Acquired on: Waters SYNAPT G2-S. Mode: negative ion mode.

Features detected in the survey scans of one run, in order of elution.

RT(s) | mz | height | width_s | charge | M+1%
796 | 168.989 | 3.7e2 | 10 | - | -
796 | 228.982 | 3.3e2 | 5 | - | -
796 | 391.226 | 3.0e2 | 11 | - | -
796 | 183.951 | 2.8e2 | 13 | - | -
796 | 132.057 | 2.1e2 | 15 | - | -
796 | 279.161 | 2.1e2 | 9 | - | -
798 | 208.991 | 1.6e3 | 4 | - | -
798 | 416.995 | 1.6e3 | 3 | - | -
798 | 215.002 | 1.5e3 | 4 | - | -
798 | 450.922 | 1.3e3 | 3 | - | -
798 | 116.928 | 1.3e3 | 5 | - | -
798 | 176.013 | 1.2e3 | 3 | - | -
798 | 166.502 | 1.2e3 | 3 | - | -
798 | 466.915 | 1.0e3 | 3 | - | -
798 | 174.499 | 1.0e3 | 3 | - | -
798 | 201.993 | 1.0e3 | 4 | - | -
798 | 230.997 | 9.3e2 | 3 | - | -
798 | 121.029 | 8.5e2 | 5 | - | -
798 | 369.028 | 8.4e2 | 3 | - | -
798 | 529.067 | 8.4e2 | 3 | - | -
798 | 484.926 | 8.4e2 | 3 | - | -
798 | 368.017 | 8.2e2 | 3 | - | -
798 | 200.858 | 8.2e2 | 3 | - | -
798 | 370.965 | 7.9e2 | 3 | - | -
798 | 236.006 | 7.5e2 | 3 | - | -
798 | 285.039 | 6.0e2 | 5 | - | -
798 | 525.035 | 5.8e2 | 5 | 1 | 32
798 | 282.992 | 5.7e2 | 5 | - | -
798 | 149.994 | 5.4e2 | 3 | - | -
798 | 100.933 | 4.9e2 | 5 | - | -
798 | 245.013 | 4.8e2 | 5 | - | -
798 | 483.274 | 4.8e2 | 8 | - | -
798 | 446.060 | 4.5e2 | 5 | - | -
798 | 119.050 | 4.4e2 | 3 | - | -
798 | 153.019 | 3.8e2 | 4 | - | -
798 | 244.976 | 3.5e2 | 8 | - | -
798 | 179.035 | 3.1e2 | 8 | - | -
798 | 135.045 | 2.7e2 | 9 | - | -
798 | 212.986 | 2.5e2 | 5 | - | -
798 | 187.007 | 2.0e2 | 6 | - | -
